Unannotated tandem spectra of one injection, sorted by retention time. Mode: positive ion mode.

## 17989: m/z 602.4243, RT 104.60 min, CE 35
vs (over 70%): 584.4755
s (30 to 70%): 509.5450, 510.4080
m (10 to 30%): 306.1757, 459.4080, 508.6953, 544.4075, 566.4449
w (up to 10%): 209.2061, 221.1558, 223.2423, 322.0576, 380.2555, 558.4728

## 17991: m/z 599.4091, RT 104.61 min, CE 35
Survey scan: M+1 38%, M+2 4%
vs (over 70%): 583.4484
s (30 to 70%): 508.4518, 509.3757
m (10 to 30%): 221.1866, 565.5325
w (up to 10%): 352.3041, 365.2303, 375.3936, 393.3250, 421.4335, 495.3857, 521.2172, 543.4414, 545.4207

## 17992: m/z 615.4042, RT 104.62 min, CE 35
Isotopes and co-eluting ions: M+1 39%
vs (over 70%): 523.4107, 597.4304
s (30 to 70%): 527.6051, 557.4350
m (10 to 30%): 207.2040, 221.1736, 225.0133, 286.0951, 377.2512, 439.4801, 485.4460, 503.6510, 553.3922, 598.3959

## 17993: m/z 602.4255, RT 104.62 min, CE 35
vs (over 70%): 584.6840
s (30 to 70%): 509.4105, 510.3345
m (10 to 30%): 353.4148, 495.2690, 508.5442, 522.4169, 528.4458, 543.6455, 544.5353, 566.4670, 584.0176
w (up to 10%): 223.2126, 542.2742

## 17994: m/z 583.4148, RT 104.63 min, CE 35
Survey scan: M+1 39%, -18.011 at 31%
vs (over 70%): 566.4158
s (30 to 70%): 371.1613, 492.2458, 565.3973, 567.2898
m (10 to 30%): 221.1792, 239.1546, 376.2577, 423.9492, 491.3860, 510.3879, 524.4376, 535.3470, 548.4081

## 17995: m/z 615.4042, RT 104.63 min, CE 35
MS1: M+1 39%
vs (over 70%): 559.5151, 599.4184
m (10 to 30%): 286.2432, 405.3306, 442.9823, 503.4789, 513.3975, 527.4919, 541.7715, 543.6020, 557.3582, 573.3776, 598.7556
w (up to 10%): 581.5850

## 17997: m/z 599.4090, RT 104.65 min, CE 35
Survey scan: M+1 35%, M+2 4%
vs (over 70%): 583.4155
s (30 to 70%): 543.4079
m (10 to 30%): 509.3539, 557.4847
w (up to 10%): 210.0842, 221.1655, 233.1417, 325.0525, 355.4107, 419.2057, 508.4510, 526.5110, 541.2951, 565.0803

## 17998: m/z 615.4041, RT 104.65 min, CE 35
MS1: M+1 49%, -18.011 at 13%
vs (over 70%): 597.5265
s (30 to 70%): 523.4719, 557.4457
m (10 to 30%): 377.2726, 483.2551, 515.2784, 527.4984, 571.5955, 579.5430
w (up to 10%): 221.1762, 235.1579, 357.4050, 361.3248, 555.5860

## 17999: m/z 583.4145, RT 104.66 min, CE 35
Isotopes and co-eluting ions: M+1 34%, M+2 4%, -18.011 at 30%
vs (over 70%): 566.4111
s (30 to 70%): 567.3180
m (10 to 30%): 209.0247, 221.0711, 376.1772, 492.3756, 535.4561, 565.4521
w (up to 10%): 263.2841, 325.2462, 329.1110, 404.3488, 491.7471, 524.3517

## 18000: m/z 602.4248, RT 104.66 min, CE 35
vs (over 70%): 584.3738
s (30 to 70%): 509.8444, 514.4615, 544.2755
m (10 to 30%): 183.0966, 209.2488, 353.4333, 431.4312, 527.9858, 542.3834, 543.4788, 556.5933, 583.1934, 585.6923

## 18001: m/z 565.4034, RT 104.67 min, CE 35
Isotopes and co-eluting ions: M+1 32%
vs (over 70%): 271.1474
s (30 to 70%): 433.1321, 547.3923
m (10 to 30%): 301.3181, 379.2027, 419.0698, 459.4387, 463.4516, 477.5734, 503.3551, 505.4232, 506.5725, 507.3913, 509.3096

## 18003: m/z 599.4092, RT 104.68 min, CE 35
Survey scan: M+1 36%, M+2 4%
vs (over 70%): 583.4947
s (30 to 70%): 509.5418, 543.4932, 565.5916
m (10 to 30%): 211.1042, 469.4598, 527.2723, 545.3577
w (up to 10%): 378.3223, 441.1849, 443.2713, 450.2775, 513.4800, 541.5582

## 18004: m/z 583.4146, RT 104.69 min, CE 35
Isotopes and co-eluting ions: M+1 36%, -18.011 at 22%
vs (over 70%): 566.5128, 567.3732
s (30 to 70%): 492.3708, 565.5377
m (10 to 30%): 197.2000, 209.0939, 219.2781, 249.0408, 273.1910, 335.3110, 379.3161, 509.1540, 510.4270, 534.8451

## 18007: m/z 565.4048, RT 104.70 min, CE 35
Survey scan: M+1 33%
vs (over 70%): 271.1410
s (30 to 70%): 433.1372
m (10 to 30%): 403.2668, 473.3887, 477.2028, 505.4017, 507.5305, 509.4348, 546.8298, 547.4982
w (up to 10%): 309.3661, 419.1859, 421.2305, 506.2259

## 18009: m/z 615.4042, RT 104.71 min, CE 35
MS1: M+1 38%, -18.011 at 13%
vs (over 70%): 559.4409, 599.4411
m (10 to 30%): 286.2593, 429.4831, 467.4015, 515.5785, 529.3586, 533.6103, 555.6168, 557.4219, 573.6500, 581.5441, 585.0458
w (up to 10%): 525.4886

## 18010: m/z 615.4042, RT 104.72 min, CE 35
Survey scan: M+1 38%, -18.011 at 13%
vs (over 70%): 598.4933
s (30 to 70%): 287.2450, 524.4495, 557.5385, 558.5539, 572.3022
m (10 to 30%): 310.9188, 393.3856, 502.5956, 515.4568, 519.3456, 527.3008, 542.1804, 588.4265

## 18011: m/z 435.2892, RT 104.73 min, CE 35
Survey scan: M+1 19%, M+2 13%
vs (over 70%): 417.3026
s (30 to 70%): 209.1618, 347.2802, 375.4028, 376.8029, 399.3659, 410.0576
m (10 to 30%): 156.1596, 161.0289, 232.9565, 301.1544, 305.3252, 321.2388, 335.0069

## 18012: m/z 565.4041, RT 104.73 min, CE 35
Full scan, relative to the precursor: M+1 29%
vs (over 70%): 270.9778
s (30 to 70%): 433.0414, 547.3108
m (10 to 30%): 403.2216, 477.3332, 491.1440, 505.3486, 507.4022, 509.2997, 546.4945
w (up to 10%): 309.3809, 465.3284, 473.3294, 506.5206

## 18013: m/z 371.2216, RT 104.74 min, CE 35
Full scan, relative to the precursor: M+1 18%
vs (over 70%): 353.2554
s (30 to 70%): 355.0446
m (10 to 30%): 148.9802, 231.0392, 239.1767, 269.3100, 283.1596, 287.1835, 297.3596, 334.7705, 352.3545
w (up to 10%): 161.0513, 295.2944, 313.3501

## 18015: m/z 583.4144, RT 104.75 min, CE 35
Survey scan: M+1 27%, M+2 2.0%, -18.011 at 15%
vs (over 70%): 567.2964
s (30 to 70%): 568.3532
m (10 to 30%): 371.3087, 475.4017, 493.3978, 497.3815, 511.2847, 525.2534, 527.4632
w (up to 10%): 379.3375, 425.3019, 427.0178, 447.2686, 453.4573

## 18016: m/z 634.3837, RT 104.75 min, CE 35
vs (over 70%): 616.6693
s (30 to 70%): 574.3580, 575.5246, 576.4029
m (10 to 30%): 265.1381, 371.0309, 392.4156, 486.9778, 517.4058, 532.5663, 545.9045, 546.6342, 588.4821, 615.4992

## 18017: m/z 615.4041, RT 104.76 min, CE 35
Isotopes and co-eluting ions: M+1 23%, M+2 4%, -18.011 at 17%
vs (over 70%): 598.6270
s (30 to 70%): 528.5265, 557.4474, 558.4695
m (10 to 30%): 382.1876, 446.2503, 465.3759, 500.3130, 501.6746, 514.4821, 556.2482, 572.5806, 597.9092, 599.4377

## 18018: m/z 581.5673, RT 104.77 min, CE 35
vs (over 70%): 563.3549
s (30 to 70%): 507.2079, 521.4133, 523.3621
m (10 to 30%): 309.1353, 363.1165, 407.2889, 409.2442, 435.3279, 449.2772, 465.2236, 493.3826, 535.3271, 537.3378

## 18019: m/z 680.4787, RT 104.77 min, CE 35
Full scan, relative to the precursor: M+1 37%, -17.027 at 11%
vs (over 70%): 662.2708
s (30 to 70%): 559.6434, 619.4758
m (10 to 30%): 450.3574, 473.1088, 476.5541, 506.3910, 522.3268, 548.6866, 566.2990, 620.3973, 648.4001, 649.6507, 662.8781

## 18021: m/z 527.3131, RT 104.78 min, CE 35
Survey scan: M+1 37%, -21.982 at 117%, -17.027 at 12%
vs (over 70%): 393.2183
w (up to 10%): 509.3015

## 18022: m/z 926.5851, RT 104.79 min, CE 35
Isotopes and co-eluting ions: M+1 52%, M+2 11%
vs (over 70%): 868.7114
s (30 to 70%): 762.1605, 908.8849
m (10 to 30%): 545.6750, 658.4059, 727.0336, 737.9095, 792.3668, 822.9023, 866.8496, 882.3354
w (up to 10%): 864.7789

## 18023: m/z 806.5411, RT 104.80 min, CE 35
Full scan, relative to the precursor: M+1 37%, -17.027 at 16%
vs (over 70%): 746.5436, 788.4163
s (30 to 70%): 604.3622, 617.9850, 630.5682, 642.6838, 717.8364, 718.6702, 732.6198, 745.6182, 748.6011
m (10 to 30%): 334.2354, 760.9335, 773.3497

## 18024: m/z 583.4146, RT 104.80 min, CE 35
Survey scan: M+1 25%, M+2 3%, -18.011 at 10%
vs (over 70%): 567.2890
m (10 to 30%): 295.0504, 453.2136, 492.7615, 493.4258, 497.4108, 511.4881, 527.5017, 549.2683, 568.3830
w (up to 10%): 255.1349, 311.1039, 381.2980, 455.4225

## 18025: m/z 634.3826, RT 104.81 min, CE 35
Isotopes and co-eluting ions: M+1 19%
vs (over 70%): 616.5154
s (30 to 70%): 546.5274, 575.1725, 615.5977
m (10 to 30%): 295.1963, 344.2974, 363.0249, 433.4009, 556.5500, 559.6098, 573.6802, 574.3845, 576.0184, 588.1012

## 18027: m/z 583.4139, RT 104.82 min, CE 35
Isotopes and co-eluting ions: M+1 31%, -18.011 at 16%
vs (over 70%): 565.3144
m (10 to 30%): 167.0690, 295.1685, 395.1335, 481.3655, 495.2193, 509.1766, 523.3371, 525.4451, 533.3821, 537.4127, 547.4171
w (up to 10%): 363.3403, 409.3551

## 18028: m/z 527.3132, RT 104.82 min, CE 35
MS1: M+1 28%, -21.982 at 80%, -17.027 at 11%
vs (over 70%): 393.2064
w (up to 10%): 509.2908

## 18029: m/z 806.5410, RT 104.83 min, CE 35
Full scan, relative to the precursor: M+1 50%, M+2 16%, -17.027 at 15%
vs (over 70%): 732.5487, 746.6315, 748.7399
s (30 to 70%): 576.6054, 617.6469, 646.7345, 700.5875, 718.6110, 739.4498, 744.3217, 747.6973, 757.7020, 787.5607, 788.5184

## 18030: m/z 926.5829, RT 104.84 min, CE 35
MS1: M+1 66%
vs (over 70%): 868.5988
s (30 to 70%): 448.4698, 882.8161, 908.6922
m (10 to 30%): 597.5901, 864.9658, 866.8309
w (up to 10%): 722.5308, 782.5684, 800.6715

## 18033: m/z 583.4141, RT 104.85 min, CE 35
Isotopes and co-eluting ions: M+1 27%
vs (over 70%): 565.4747
s (30 to 70%): 523.4869
m (10 to 30%): 279.1038, 309.1608, 353.1152, 395.3194, 403.4010, 411.1776, 453.4393, 491.3033, 509.2674, 525.0001, 533.2241, 551.2903

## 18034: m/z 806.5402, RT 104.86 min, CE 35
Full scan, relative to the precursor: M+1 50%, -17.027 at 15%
vs (over 70%): 746.6671, 788.4732
s (30 to 70%): 442.9851, 536.1826, 573.6378, 608.8115, 631.8309, 674.4346, 745.6314, 747.6376, 748.5812, 756.7017, 787.7635
m (10 to 30%): 618.5323

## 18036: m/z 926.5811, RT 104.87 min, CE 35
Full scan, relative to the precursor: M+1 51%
vs (over 70%): 838.8821, 868.5349, 908.6004
s (30 to 70%): 774.6884
m (10 to 30%): 557.7305, 734.3112, 737.6898, 791.8500, 798.4814, 847.7621, 866.2131, 883.4986, 906.4797, 909.7485

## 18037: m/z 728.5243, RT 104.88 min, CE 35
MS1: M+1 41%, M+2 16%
vs (over 70%): 709.8934, 711.0165
s (30 to 70%): 639.7062, 640.8279, 669.5463, 670.7438
m (10 to 30%): 568.4080, 598.1680, 612.4831, 667.8205, 668.7748, 684.6495, 696.3362, 711.8540

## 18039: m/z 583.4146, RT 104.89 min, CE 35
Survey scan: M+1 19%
vs (over 70%): 565.3068
s (30 to 70%): 525.3281
m (10 to 30%): 335.3277, 337.0246, 353.2758, 381.3121, 411.2391, 465.3214, 469.3440, 509.3267, 523.4101, 533.3508, 537.1627, 551.2202

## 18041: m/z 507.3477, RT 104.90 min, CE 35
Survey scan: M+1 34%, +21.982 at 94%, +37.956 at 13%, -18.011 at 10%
vs (over 70%): 447.2607, 489.3233
s (30 to 70%): 419.1992, 449.1415
m (10 to 30%): 271.3012, 335.3376, 391.3916, 405.3468, 433.3029, 445.3363, 461.3279, 471.2428
w (up to 10%): 349.3448, 463.1505

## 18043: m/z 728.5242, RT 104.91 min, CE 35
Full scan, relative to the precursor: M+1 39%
vs (over 70%): 669.5804, 710.5834
s (30 to 70%): 670.6567, 709.9019, 711.6042
m (10 to 30%): 219.0994, 323.3777, 596.4848, 639.5270, 640.9094, 668.6335, 681.8609, 693.3958, 709.2214

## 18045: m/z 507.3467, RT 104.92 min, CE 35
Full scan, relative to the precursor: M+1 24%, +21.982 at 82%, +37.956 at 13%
vs (over 70%): 449.3698, 489.3171
s (30 to 70%): 447.5113
m (10 to 30%): 269.2749, 271.1895, 335.2101, 349.2978, 389.2485, 391.3467, 405.3030, 419.3233, 433.2647, 446.8952, 471.3587

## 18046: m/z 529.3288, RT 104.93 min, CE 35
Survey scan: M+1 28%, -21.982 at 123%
vs (over 70%): 393.2371, 395.2679
w (up to 10%): 394.3889, 397.3010, 441.1844, 469.3341, 511.3395

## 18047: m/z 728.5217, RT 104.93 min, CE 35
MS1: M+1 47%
vs (over 70%): 710.2272
s (30 to 70%): 668.8033, 669.8151
m (10 to 30%): 291.3140, 295.2478, 464.4697, 598.3218, 625.3511, 627.7718, 667.7239, 670.6526, 682.4811, 710.9280, 711.7396

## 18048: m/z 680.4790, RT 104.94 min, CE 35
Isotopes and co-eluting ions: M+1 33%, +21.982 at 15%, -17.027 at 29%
vs (over 70%): 662.4667
s (30 to 70%): 620.4725
m (10 to 30%): 545.9069, 578.3987, 592.4922, 606.4111, 637.4742, 649.1656, 661.5181
w (up to 10%): 394.7148, 433.8323, 494.2474, 508.0377, 631.2106

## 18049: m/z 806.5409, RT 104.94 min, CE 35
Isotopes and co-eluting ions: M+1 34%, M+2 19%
vs (over 70%): 747.5138, 749.4373
s (30 to 70%): 561.5466, 575.4719, 619.4797, 643.6307, 645.3384, 647.4758, 659.3597, 663.5721, 673.5606, 733.4284, 771.7978, 789.1232

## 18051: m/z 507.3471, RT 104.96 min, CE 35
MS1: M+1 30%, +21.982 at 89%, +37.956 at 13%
vs (over 70%): 447.4402, 489.2965
s (30 to 70%): 449.4480
m (10 to 30%): 271.1622, 335.1206, 389.1348, 403.4710, 405.4001, 419.2627, 433.2809, 445.3390, 463.0014, 471.3808
w (up to 10%): 393.3047

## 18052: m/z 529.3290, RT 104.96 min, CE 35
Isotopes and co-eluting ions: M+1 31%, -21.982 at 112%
vs (over 70%): 393.1974, 395.3520
w (up to 10%): 394.3810, 511.4404

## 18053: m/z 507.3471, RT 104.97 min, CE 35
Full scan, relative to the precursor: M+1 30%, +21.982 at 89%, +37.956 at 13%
vs (over 70%): 490.6706
s (30 to 70%): 406.3225, 448.0952, 489.8191
m (10 to 30%): 350.2327, 362.1647, 392.8804, 420.3163, 444.8734, 448.9268, 449.7356, 450.3659, 451.4733, 464.4146

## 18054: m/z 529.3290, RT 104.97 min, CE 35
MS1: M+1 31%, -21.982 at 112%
vs (over 70%): 394.2288, 396.2480
s (30 to 70%): 393.2252, 395.2252
w (up to 10%): 442.5427, 456.1711, 470.4202, 484.6624, 512.3526, 513.3123

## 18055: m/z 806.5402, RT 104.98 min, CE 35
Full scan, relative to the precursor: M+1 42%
vs (over 70%): 747.4633, 789.6078
s (30 to 70%): 748.7637
m (10 to 30%): 435.2579, 519.4838, 559.7970, 561.3607, 573.4912, 577.6245, 610.1583, 619.7204, 733.6526, 749.6164, 757.5245

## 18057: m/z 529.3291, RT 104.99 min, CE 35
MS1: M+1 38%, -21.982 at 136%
vs (over 70%): 394.2173, 396.3503
s (30 to 70%): 393.2098, 395.3156
w (up to 10%): 512.5014

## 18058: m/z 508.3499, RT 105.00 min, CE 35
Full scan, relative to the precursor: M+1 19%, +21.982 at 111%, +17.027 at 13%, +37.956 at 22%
vs (over 70%): 490.2441
s (30 to 70%): 448.5214
m (10 to 30%): 321.1808, 350.1890, 406.2608, 420.1195, 450.0060, 451.3915, 462.4051, 472.7128, 491.3293
w (up to 10%): 211.1834, 337.2815, 459.3998

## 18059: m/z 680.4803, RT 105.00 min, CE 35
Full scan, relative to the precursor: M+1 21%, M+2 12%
vs (over 70%): 662.4742
s (30 to 70%): 620.4994
m (10 to 30%): 434.3953, 552.6288, 578.3605, 606.4778, 617.3074, 636.8834
w (up to 10%): 426.4440, 492.4662, 498.1916, 506.2107, 566.4399, 634.7425

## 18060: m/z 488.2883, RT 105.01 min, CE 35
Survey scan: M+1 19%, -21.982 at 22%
vs (over 70%): 251.1169
s (30 to 70%): 380.7892
m (10 to 30%): 207.1003, 338.8253, 357.3585, 390.4293, 470.3011
w (up to 10%): 191.0606, 300.0764, 326.2617, 379.7117, 388.4093, 429.4446, 471.2216

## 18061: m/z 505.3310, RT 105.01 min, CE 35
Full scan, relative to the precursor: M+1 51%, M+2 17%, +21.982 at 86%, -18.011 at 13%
vs (over 70%): 487.4286
s (30 to 70%): 445.4004, 446.8596
m (10 to 30%): 299.1317, 347.2967, 357.3075, 403.1684, 405.3119, 417.3521, 433.2841, 443.1747, 459.4341, 460.3150, 473.1818

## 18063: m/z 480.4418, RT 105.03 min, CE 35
vs (over 70%): 250.2729, 305.2101
s (30 to 70%): 269.9783, 445.2706

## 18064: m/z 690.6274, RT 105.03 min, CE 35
vs (over 70%): 625.0476
s (30 to 70%): 395.3995, 598.2863, 616.4924

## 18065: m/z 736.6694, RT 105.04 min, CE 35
vs (over 70%): 607.4003, 676.3189
s (30 to 70%): 233.0723

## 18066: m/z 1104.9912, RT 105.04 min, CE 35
vs (over 70%): 1105.3672

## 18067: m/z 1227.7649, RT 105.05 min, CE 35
vs (over 70%): 1222.7251

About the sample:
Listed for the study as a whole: Petroselinum crispum, blank sample
Instrument: LTQ-FT (Thermo Fisher Scientific)
Sample: tissue: shoot; organism: Petroselinum crispum; treatment: greenhouse grown; cultivar: Paramount
Data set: LC-MS analysis of parsley
